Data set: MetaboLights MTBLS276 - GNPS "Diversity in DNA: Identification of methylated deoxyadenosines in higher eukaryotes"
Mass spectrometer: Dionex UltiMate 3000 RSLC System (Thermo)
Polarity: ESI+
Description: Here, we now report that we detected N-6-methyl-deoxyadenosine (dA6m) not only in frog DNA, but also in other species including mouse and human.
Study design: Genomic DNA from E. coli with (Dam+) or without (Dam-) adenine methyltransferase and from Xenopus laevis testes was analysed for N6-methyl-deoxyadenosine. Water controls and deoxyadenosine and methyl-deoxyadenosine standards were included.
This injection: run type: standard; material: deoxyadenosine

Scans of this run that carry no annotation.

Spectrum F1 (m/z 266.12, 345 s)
#Ion m/z;norm. int.
89.060;164
142.976;137
144.063;183
160.987;209
164.050;150
178.039;171
185.049;212
203.023;251
203.059;1000
206.034;728
209.079;176
219.985;186
220.907;218
221.069;462

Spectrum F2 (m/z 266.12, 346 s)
#Ion m/z;norm. int.
84.960;185
89.060;209
144.063;235
160.987;273
178.039;162
203.023;319
203.059;1000
206.034;867
207.038;170
209.079;176
219.984;198
220.906;268
221.033;168
221.070;508

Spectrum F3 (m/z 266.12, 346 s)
#Ion m/z;norm. int.
89.060;269
144.063;442
160.987;395
178.039;300
185.048;237
201.044;225
203.023;400
203.059;1000
206.034;923
209.079;248
219.984;330
220.905;384
221.034;264
221.069;616

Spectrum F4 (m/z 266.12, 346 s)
#Ion m/z;norm. int.
89.060;304
144.063;294
160.987;364
178.039;272
185.048;296
201.043;276
203.023;426
203.059;912
206.034;1000
209.078;292
219.984;417
220.906;355
221.034;254
221.070;338

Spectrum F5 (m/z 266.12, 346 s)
#Ion m/z;norm. int.
84.960;138
144.063;294
160.988;392
178.039;304
202.895;226
203.023;402
203.059;604
206.034;1000
207.037;128
209.079;306
219.984;330
220.906;436
221.033;259
221.070;345

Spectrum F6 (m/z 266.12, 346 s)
#Ion m/z;norm. int.
73.028;247
89.060;137
144.063;294
160.987;357
178.039;222
179.105;137
201.043;270
203.023;371
203.059;707
206.034;1000
209.079;283
219.985;309
220.906;321
221.070;370

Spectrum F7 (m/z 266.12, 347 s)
#Ion m/z;norm. int.
144.063;414
160.988;295
178.039;280
179.105;233
201.044;247
203.023;328
203.058;529
206.034;1000
207.037;233
209.079;248
219.984;447
220.906;350
221.034;246
221.070;313

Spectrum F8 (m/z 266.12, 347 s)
#Ion m/z;norm. int.
89.060;127
144.063;341
160.987;259
178.039;232
201.043;412
203.022;433
203.059;579
206.034;1000
207.037;142
209.078;448
219.984;409
220.907;318
221.033;143
221.069;127

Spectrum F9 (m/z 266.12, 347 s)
#Ion m/z;norm. int.
89.060;205
144.063;274
160.987;278
178.039;230
185.012;108
201.044;264
202.896;229
203.023;323
203.059;551
206.033;1000
209.078;244
219.984;312
220.907;249
221.070;229

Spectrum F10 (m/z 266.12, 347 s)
#Ion m/z;norm. int.
84.960;222
89.060;126
101.950;113
144.063;317
160.987;438
201.044;339
203.023;242
203.060;512
206.034;1000
209.079;416
219.984;327
220.906;132
221.033;230
221.070;273

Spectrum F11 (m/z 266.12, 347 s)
#Ion m/z;norm. int.
73.028;144
89.060;256
144.063;142
160.987;285
178.039;250
201.044;441
203.023;370
203.059;585
206.034;1000
209.078;288
219.984;320
220.906;415
221.033;142
221.070;292

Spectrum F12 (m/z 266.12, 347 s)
#Ion m/z;norm. int.
84.960;243
144.063;321
150.077;130
160.987;345
178.038;254
201.044;294
203.023;440
203.059;657
206.034;1000
207.038;239
209.079;327
219.985;386
220.906;374
221.070;307

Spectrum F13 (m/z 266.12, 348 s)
#Ion m/z;norm. int.
89.060;125
144.063;359
160.988;365
178.040;273
179.104;130
201.044;314
203.023;282
203.059;700
206.034;1000
207.037;112
209.079;322
219.985;271
220.907;271
221.069;459

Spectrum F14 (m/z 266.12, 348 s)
#Ion m/z;norm. int.
89.060;289
144.063;293
160.987;441
178.038;261
185.049;278
201.044;286
202.895;137
203.022;455
203.059;878
206.034;1000
209.079;492
219.984;332
220.907;352
221.070;558

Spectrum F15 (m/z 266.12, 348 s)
#Ion m/z;norm. int.
89.060;284
144.063;228
160.987;381
178.038;182
185.049;201
201.044;360
203.023;311
203.059;868
206.034;1000
209.079;431
219.054;128
219.985;346
220.907;336
221.070;453

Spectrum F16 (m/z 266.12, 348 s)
#Ion m/z;norm. int.
84.960;218
144.063;317
160.988;338
178.039;120
185.049;198
201.043;341
203.023;288
203.059;1000
206.034;821
209.079;461
219.985;326
220.906;301
221.069;482
237.994;119

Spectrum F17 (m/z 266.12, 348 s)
#Ion m/z;norm. int.
89.059;263
144.063;258
160.987;299
178.039;398
179.104;215
185.049;240
201.044;365
203.022;251
203.059;959
206.033;1000
209.079;388
219.984;292
220.906;386
221.069;457

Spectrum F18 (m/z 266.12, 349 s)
#Ion m/z;norm. int.
89.060;197
144.063;215
160.987;229
178.039;216
185.049;182
201.043;358
203.023;274
203.059;875
206.034;1000
209.079;324
219.054;177
219.984;315
220.907;279
221.070;437

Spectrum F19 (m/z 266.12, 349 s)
#Ion m/z;norm. int.
89.060;254
144.064;255
160.987;244
179.104;307
185.049;364
201.044;328
203.023;338
203.059;792
206.034;1000
209.078;521
219.984;302
220.907;308
221.033;204
221.069;526

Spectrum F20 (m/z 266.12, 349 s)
#Ion m/z;norm. int.
84.960;137
89.060;240
144.063;305
160.987;374
178.039;260
185.048;261
201.044;418
203.023;409
203.059;882
206.034;1000
209.078;494
219.984;304
220.906;436
221.070;507

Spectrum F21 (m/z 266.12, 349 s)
#Ion m/z;norm. int.
84.960;201
89.060;343
142.977;123
144.063;278
160.987;447
178.039;225
201.044;364
203.023;252
203.059;774
206.034;1000
209.078;590
219.984;283
220.907;360
221.070;525

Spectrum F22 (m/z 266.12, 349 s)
#Ion m/z;norm. int.
84.960;120
89.060;272
144.063;264
150.077;198
160.987;368
178.039;233
201.044;370
203.023;384
203.059;610
206.034;1000
209.078;527
219.984;234
220.906;261
221.070;382

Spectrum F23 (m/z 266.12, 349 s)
#Ion m/z;norm. int.
84.960;208
89.060;399
160.987;315
179.104;264
201.043;427
203.023;306
203.059;467
206.034;1000
209.079;627
219.055;219
219.984;316
220.907;330
221.033;209
221.070;329

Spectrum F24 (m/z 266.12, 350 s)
#Ion m/z;norm. int.
89.060;506
117.091;268
144.063;401
160.987;484
178.039;285
201.043;668
203.023;508
203.059;652
206.034;890
209.079;1000
219.984;396
220.906;486
221.070;276
224.045;263

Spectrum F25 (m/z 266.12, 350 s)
#Ion m/z;norm. int.
89.060;394
117.091;288
144.063;320
160.987;385
178.039;256
179.105;271
201.043;445
203.023;400
203.059;557
206.034;1000
209.079;680
219.985;417
220.907;298
221.070;269

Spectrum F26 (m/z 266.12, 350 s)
#Ion m/z;norm. int.
84.960;254
89.060;471
144.063;345
160.987;347
178.038;259
201.043;599
203.023;513
203.059;411
206.034;1000
209.078;769
219.055;378
219.984;335
220.907;444
221.033;277

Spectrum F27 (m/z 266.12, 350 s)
#Ion m/z;norm. int.
73.065;224
84.960;311
89.060;509
117.091;231
144.063;297
160.987;292
179.105;269
201.043;785
203.023;310
206.033;1000
209.079;497
219.054;375
219.984;368
220.906;399

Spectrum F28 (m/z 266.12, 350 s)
#Ion m/z;norm. int.
89.060;290
144.063;266
160.987;389
178.039;278
179.106;235
201.043;696
202.047;232
203.023;340
203.059;217
206.034;1000
209.079;619
219.054;225
219.984;335
220.907;368

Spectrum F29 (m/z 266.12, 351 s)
#Ion m/z;norm. int.
84.960;222
89.060;310
144.063;374
160.987;230
178.039;277
179.105;191
201.043;735
203.022;356
206.034;1000
209.078;495
219.054;237
219.984;275
220.906;237
221.034;192

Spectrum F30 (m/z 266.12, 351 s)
#Ion m/z;norm. int.
89.059;325
144.063;296
160.987;369
178.038;246
179.104;236
201.043;553
203.023;465
206.034;1000
207.037;254
209.078;396
219.054;378
219.984;363
220.906;319
244.085;347

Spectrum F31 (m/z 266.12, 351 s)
#Ion m/z;norm. int.
89.060;250
144.063;328
160.987;315
178.039;247
179.105;122
201.043;651
203.023;378
206.033;1000
209.079;387
219.054;278
219.984;301
220.906;284
244.086;534
249.111;120

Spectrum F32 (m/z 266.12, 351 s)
#Ion m/z;norm. int.
89.060;247
142.977;193
144.063;267
160.987;250
178.039;346
201.044;579
203.023;351
206.034;1000
209.079;484
219.054;310
219.983;383
220.907;299
224.044;206
244.085;875

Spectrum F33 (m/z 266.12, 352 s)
#Ion m/z;norm. int.
89.060;151
144.064;276
160.987;233
178.039;150
179.105;163
201.044;512
203.023;158
206.034;686
209.079;285
219.055;234
219.984;223
220.907;241
226.076;213
244.086;1000

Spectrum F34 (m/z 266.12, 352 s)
#Ion m/z;norm. int.
144.063;146
160.987;268
179.105;154
201.043;399
203.023;188
206.033;629
209.079;277
219.055;171
219.984;272
220.907;160
226.076;181
231.123;133
244.086;1000
262.096;179

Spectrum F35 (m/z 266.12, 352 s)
#Ion m/z;norm. int.
144.063;115
160.987;161
178.039;113
201.044;262
203.023;159
206.034;391
209.078;179
213.112;154
219.055;118
219.984;136
226.075;188
231.124;113
244.086;1000
262.097;149

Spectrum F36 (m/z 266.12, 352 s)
#Ion m/z;norm. int.
84.960;84
144.063;102
160.987;107
178.039;83
201.044;173
203.023;107
206.034;312
209.078;150
213.112;99
219.984;122
220.906;134
226.074;181
244.086;1000
262.096;164

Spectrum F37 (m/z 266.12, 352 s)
#Ion m/z;norm. int.
89.060;71
144.063;116
160.987;94
201.043;164
203.022;120
206.034;337
209.079;79
213.112;109
219.984;118
220.906;107
226.074;174
231.123;95
244.086;1000
262.098;195

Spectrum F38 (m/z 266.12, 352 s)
#Ion m/z;norm. int.
144.063;75
160.987;102
201.043;160
203.023;84
206.034;310
209.078;114
213.112;99
219.054;82
219.984;98
220.906;83
226.075;184
231.123;99
244.086;1000
262.096;179

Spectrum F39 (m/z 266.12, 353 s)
#Ion m/z;norm. int.
144.064;102
160.987;105
201.044;157
203.022;60
206.034;277
209.078;135
213.112;103
219.054;81
219.985;90
220.906;71
226.075;174
231.123;72
244.086;1000
262.096;170

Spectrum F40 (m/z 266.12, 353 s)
#Ion m/z;norm. int.
89.060;71
160.987;119
178.039;71
201.043;158
203.023;70
206.034;302
209.078;101
213.113;72
219.054;77
219.983;101
220.906;75
226.075;233
244.086;1000
262.096;172

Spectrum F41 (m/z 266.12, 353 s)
#Ion m/z;norm. int.
144.063;78
160.987;143
201.043;164
203.023;109
206.034;321
207.037;80
209.078;121
213.112;80
219.984;102
220.906;78
226.074;166
231.123;76
244.086;1000
262.095;198

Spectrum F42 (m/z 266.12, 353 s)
#Ion m/z;norm. int.
89.060;74
144.063;102
160.987;126
178.040;75
201.043;137
203.023;83
206.034;270
209.078;112
213.112;86
219.984;118
220.906;102
226.075;203
244.086;1000
262.097;218

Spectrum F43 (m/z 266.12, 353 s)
#Ion m/z;norm. int.
144.064;89
160.987;145
179.105;76
201.043;137
203.022;119
206.034;298
209.079;139
213.112;83
219.054;79
219.984;93
220.906;111
226.075;147
244.086;1000
262.097;167

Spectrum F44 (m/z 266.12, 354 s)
#Ion m/z;norm. int.
144.063;134
160.987;140
178.039;103
179.105;113
201.044;186
203.023;112
206.034;389
209.078;190
213.112;89
219.984;126
220.906;120
226.074;152
244.085;1000
262.096;167

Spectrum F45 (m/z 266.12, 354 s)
#Ion m/z;norm. int.
84.960;107
144.063;131
160.987;135
178.039;106
179.104;130
201.044;150
203.023;112
206.033;421
209.078;190
219.984;153
220.907;202
226.075;105
244.086;1000
262.097;148

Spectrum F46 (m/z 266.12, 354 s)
#Ion m/z;norm. int.
144.063;220
160.987;241
164.049;68
179.105;116
201.043;249
203.023;157
206.034;507
209.078;310
219.984;198
220.906;176
221.034;138
226.076;138
244.085;1000
262.097;191

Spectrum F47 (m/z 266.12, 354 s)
#Ion m/z;norm. int.
144.063;272
160.987;273
178.039;175
179.105;171
201.044;297
203.023;253
206.034;828
209.079;325
219.055;90
219.984;289
220.906;282
226.076;202
244.086;1000
262.096;98

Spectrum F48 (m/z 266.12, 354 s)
#Ion m/z;norm. int.
144.063;288
160.987;321
178.039;113
179.105;257
201.043;305
203.023;331
206.033;890
209.079;560
219.054;104
219.984;304
220.906;323
226.075;113
244.086;1000
262.097;205

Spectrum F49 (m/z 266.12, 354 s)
#Ion m/z;norm. int.
84.960;270
89.060;182
144.063;326
160.986;424
178.039;242
179.105;236
201.043;420
203.023;429
206.034;1000
207.038;124
209.079;762
219.984;422
220.907;384
244.086;789

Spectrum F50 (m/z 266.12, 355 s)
#Ion m/z;norm. int.
84.960;133
89.060;153
144.063;230
160.987;432
178.039;154
179.105;313
201.044;359
202.896;137
203.023;393
206.034;1000
209.078;620
219.984;438
220.906;278
244.085;570

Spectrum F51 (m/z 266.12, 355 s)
#Ion m/z;norm. int.
142.976;113
144.063;352
150.077;109
160.987;338
178.039;126
179.105;251
201.043;384
203.023;252
206.033;1000
209.079;432
219.984;395
220.906;433
224.045;104
244.086;493

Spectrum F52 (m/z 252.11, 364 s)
#Ion m/z;norm. int.
57.034;38
59.049;491
60.053;31
104.071;23
117.055;57
117.091;101
136.062;1000
137.067;27
188.024;19
193.085;13
206.033;35
210.027;17
211.977;18
252.109;28

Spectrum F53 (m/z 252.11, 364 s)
#Ion m/z;norm. int.
57.034;43
59.049;578
60.053;36
99.044;15
104.071;19
117.055;46
117.091;113
118.094;16
136.062;1000
137.067;27
188.023;26
206.034;27
210.026;19
252.108;20

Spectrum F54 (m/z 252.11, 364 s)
#Ion m/z;norm. int.
57.034;47
59.049;709
60.053;42
104.071;22
117.055;49
117.091;134
118.095;16
136.062;1000
137.066;33
188.023;27
206.034;27
210.026;20
211.977;22
252.109;21

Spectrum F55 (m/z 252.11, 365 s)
#Ion m/z;norm. int.
57.034;48
59.049;661
60.053;42
99.081;12
117.055;46
117.091;133
118.095;17
136.062;1000
137.066;39
188.023;18
206.033;20
210.027;17
211.977;18
252.109;26

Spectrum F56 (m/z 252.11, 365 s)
#Ion m/z;norm. int.
57.034;44
59.049;556
60.053;41
117.055;41
117.091;104
118.095;12
136.062;1000
137.067;23
188.023;22
206.034;34
210.026;21
210.970;12
211.977;14
252.108;17

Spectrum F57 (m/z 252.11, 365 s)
#Ion m/z;norm. int.
57.034;36
59.049;558
60.053;37
117.055;43
117.091;102
136.062;1000
137.067;23
187.028;17
188.023;30
193.085;14
206.033;33
210.026;24
211.977;18
252.108;17

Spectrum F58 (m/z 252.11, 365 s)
#Ion m/z;norm. int.
57.034;39
59.049;617
60.053;36
104.071;14
117.055;47
117.091;106
136.062;1000
137.066;40
188.023;26
193.085;16
206.034;20
210.026;16
211.977;18
252.108;19

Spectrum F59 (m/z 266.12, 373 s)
#Ion m/z;norm. int.
84.960;230
89.060;310
123.080;245
142.976;128
144.063;306
160.987;361
178.039;258
179.068;210
203.022;228
206.034;1000
209.079;273
219.984;453
220.906;322
221.118;115

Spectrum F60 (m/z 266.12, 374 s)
#Ion m/z;norm. int.
89.059;129
123.080;106
142.976;101
144.063;311
160.987;455
178.039;119
203.023;121
206.034;1000
209.079;132
219.984;329
220.906;402
221.116;122
224.045;105
237.995;108

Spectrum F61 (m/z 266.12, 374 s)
#Ion m/z;norm. int.
89.060;264
97.065;130
109.065;134
123.081;256
142.977;117
144.063;422
160.987;524
169.048;129
178.039;136
179.069;120
203.023;216
206.033;1000
219.985;374
249.110;126

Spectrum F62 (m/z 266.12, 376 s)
#Ion m/z;norm. int.
84.960;122
89.060;291
123.081;246
125.021;121
142.976;115
144.063;521
160.987;411
169.047;124
179.106;125
202.896;117
203.023;246
206.033;1000
219.984;375
220.907;269

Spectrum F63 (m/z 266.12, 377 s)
#Ion m/z;norm. int.
59.049;113
89.060;260
101.060;226
123.081;123
125.021;224
142.976;129
144.063;407
160.987;403
164.049;133
169.047;375
203.023;137
206.034;1000
219.985;391
220.907;129

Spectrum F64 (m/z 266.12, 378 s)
#Ion m/z;norm. int.
109.065;113
111.044;149
113.060;127
123.080;312
133.086;122
144.064;251
160.987;405
169.047;469
178.039;301
203.022;279
206.034;1000
207.101;117
219.984;339
220.906;234

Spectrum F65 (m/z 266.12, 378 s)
#Ion m/z;norm. int.
59.049;119
73.028;132
89.060;131
111.044;127
123.080;250
144.063;337
160.987;345
169.047;681
178.039;216
203.023;200
206.034;1000
219.984;369
220.907;129
237.995;126

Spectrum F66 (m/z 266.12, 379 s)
#Ion m/z;norm. int.
59.049;112
84.960;100
123.080;204
142.977;107
144.063;253
160.987;344
169.047;434
178.039;102
203.023;235
206.034;1000
209.117;98
219.985;359
220.907;100
238.144;222

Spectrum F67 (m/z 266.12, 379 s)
#Ion m/z;norm. int.
89.060;252
123.080;257
144.063;390
150.077;131
160.987;481
169.047;472
178.039;264
203.023;284
206.034;1000
209.079;135
219.985;383
220.906;268
238.144;248
249.111;213

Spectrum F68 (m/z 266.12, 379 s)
#Ion m/z;norm. int.
84.960;270
89.060;159
144.063;341
150.077;156
160.987;332
169.048;403
178.039;142
203.023;249
206.033;1000
219.984;386
220.906;273
225.999;196
238.144;258
249.113;293

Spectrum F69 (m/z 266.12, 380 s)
#Ion m/z;norm. int.
84.960;135
89.060;126
123.080;223
144.063;434
160.987;421
178.038;240
203.023;254
206.034;1000
207.036;203
209.079;256
219.984;455
220.905;187
221.118;111
224.044;124

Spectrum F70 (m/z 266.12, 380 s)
#Ion m/z;norm. int.
73.028;141
89.060;143
123.080;225
144.063;310
150.078;230
160.988;510
165.092;137
178.039;224
202.895;250
203.023;279
206.034;1000
219.984;403
220.906;287
226.002;137

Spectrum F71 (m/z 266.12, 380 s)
#Ion m/z;norm. int.
123.080;220
125.060;123
139.075;121
142.977;113
144.063;353
150.077;122
160.987;390
203.023;111
206.034;1000
209.079;118
209.117;130
219.984;365
220.906;279
249.112;117

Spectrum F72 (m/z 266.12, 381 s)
#Ion m/z;norm. int.
84.960;141
97.065;136
123.081;260
133.086;129
139.075;157
144.063;346
160.987;437
179.107;139
206.034;1000
207.100;282
209.118;165
219.983;527
220.906;151
226.001;140

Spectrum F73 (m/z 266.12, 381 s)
#Ion m/z;norm. int.
89.060;127
123.080;138
144.063;126
150.077;211
160.987;394
178.039;220
203.022;236
206.033;1000
209.078;114
209.117;120
219.984;368
220.907;227
237.994;201
249.113;119

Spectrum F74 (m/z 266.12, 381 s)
#Ion m/z;norm. int.
101.950;143
123.081;117
144.063;294
150.078;139
160.987;455
178.039;347
206.034;1000
207.100;381
209.079;120
209.117;160
219.984;485
220.906;346
224.045;135
237.994;135

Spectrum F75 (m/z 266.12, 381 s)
#Ion m/z;norm. int.
101.060;287
123.080;301
133.086;157
144.063;510
160.987;489
178.039;161
203.023;266
206.033;1000
207.100;326
209.079;157
209.117;318
219.985;461
220.907;357
228.015;247

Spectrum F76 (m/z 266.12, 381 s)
#Ion m/z;norm. int.
84.960;257
89.060;320
113.060;323
123.081;325
144.063;348
150.077;258
160.986;466
178.039;278
179.106;167
203.023;280
206.034;1000
207.101;416
219.985;438
220.906;364

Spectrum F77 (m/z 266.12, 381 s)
#Ion m/z;norm. int.
73.028;121
101.060;123
123.081;228
144.063;318
150.077;113
160.987;281
178.039;106
179.107;106
203.023;99
206.034;1000
207.101;223
209.118;252
219.984;432
220.907;286

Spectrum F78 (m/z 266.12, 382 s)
#Ion m/z;norm. int.
89.060;147
101.060;140
113.059;137
123.081;301
142.977;157
144.063;416
160.987;466
178.039;141
203.023;149
206.034;1000
207.102;130
209.118;261
219.985;394
249.149;159

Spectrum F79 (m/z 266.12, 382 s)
#Ion m/z;norm. int.
73.028;273
84.960;273
123.080;273
144.063;521
160.987;515
178.039;157
179.106;161
203.024;155
206.034;1000
207.100;351
209.079;168
209.117;496
219.983;525
220.906;344

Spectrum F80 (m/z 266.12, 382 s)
#Ion m/z;norm. int.
84.960;157
101.060;157
123.081;311
142.976;147
144.063;314
160.987;390
178.039;343
203.023;237
206.033;1000
207.037;276
207.101;286
209.118;406
219.985;393
220.907;285

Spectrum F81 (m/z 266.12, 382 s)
#Ion m/z;norm. int.
84.960;132
89.060;258
137.096;131
142.977;162
144.063;419
160.987;536
178.040;283
203.023;131
206.034;1000
207.100;323
209.118;545
219.984;417
237.994;133
249.110;129

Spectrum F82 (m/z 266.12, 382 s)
#Ion m/z;norm. int.
73.028;116
84.960;118
101.060;229
123.081;233
139.075;117
144.063;323
160.987;398
178.039;123
203.023;195
206.034;1000
207.101;254
209.118;335
219.984;300
220.906;220

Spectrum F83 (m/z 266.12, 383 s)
#Ion m/z;norm. int.
89.060;247
113.060;128
144.063;365
150.078;138
160.987;503
178.039;275
203.023;241
206.034;1000
207.100;380
209.079;122
209.117;389
219.985;392
220.906;128
249.149;124

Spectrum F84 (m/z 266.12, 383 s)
#Ion m/z;norm. int.
89.060;113
113.060;195
123.080;237
144.063;327
160.987;372
178.039;293
203.023;105
206.034;1000
207.037;112
207.100;284
209.117;411
219.984;316
220.907;251
249.110;110

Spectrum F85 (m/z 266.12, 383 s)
#Ion m/z;norm. int.
89.060;249
101.060;331
113.060;151
123.081;255
144.063;426
160.987;504
178.039;241
203.023;236
206.034;1000
207.100;297
209.118;469
219.984;320
220.906;151
249.148;144

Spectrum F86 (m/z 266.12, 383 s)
#Ion m/z;norm. int.
84.959;193
101.060;218
113.059;206
139.075;219
142.976;221
144.063;353
160.987;494
178.039;234
179.106;210
206.033;1000
207.100;277
209.117;374
219.984;297
220.906;243

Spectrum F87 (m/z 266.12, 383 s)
#Ion m/z;norm. int.
73.028;216
101.060;258
113.060;228
123.080;382
144.063;292
160.987;377
178.038;228
206.034;1000
207.100;304
209.079;239
209.117;347
219.984;375
220.906;286
249.111;134

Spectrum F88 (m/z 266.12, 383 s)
#Ion m/z;norm. int.
101.060;282
123.080;258
144.063;343
150.078;271
160.987;532
178.038;279
203.022;222
206.034;1000
207.100;250
209.117;399
219.984;446
220.907;381
249.112;150
249.148;245

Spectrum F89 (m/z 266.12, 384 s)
#Ion m/z;norm. int.
84.960;217
89.060;208
123.080;255
142.976;223
144.063;402
160.988;436
178.039;231
203.023;206
206.034;1000
207.100;260
209.078;227
209.117;376
219.984;347
220.907;224

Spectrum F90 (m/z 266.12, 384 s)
#Ion m/z;norm. int.
101.060;252
113.060;123
115.076;129
123.080;364
144.063;477
160.987;556
202.896;149
203.022;236
206.034;1000
207.038;130
207.101;135
209.118;428
219.985;356
220.906;134

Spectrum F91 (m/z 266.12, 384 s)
#Ion m/z;norm. int.
101.060;111
113.059;202
123.080;268
144.063;362
150.077;202
160.987;368
178.039;134
203.022;104
206.034;1000
207.101;198
209.117;367
219.984;318
220.906;280
231.137;108
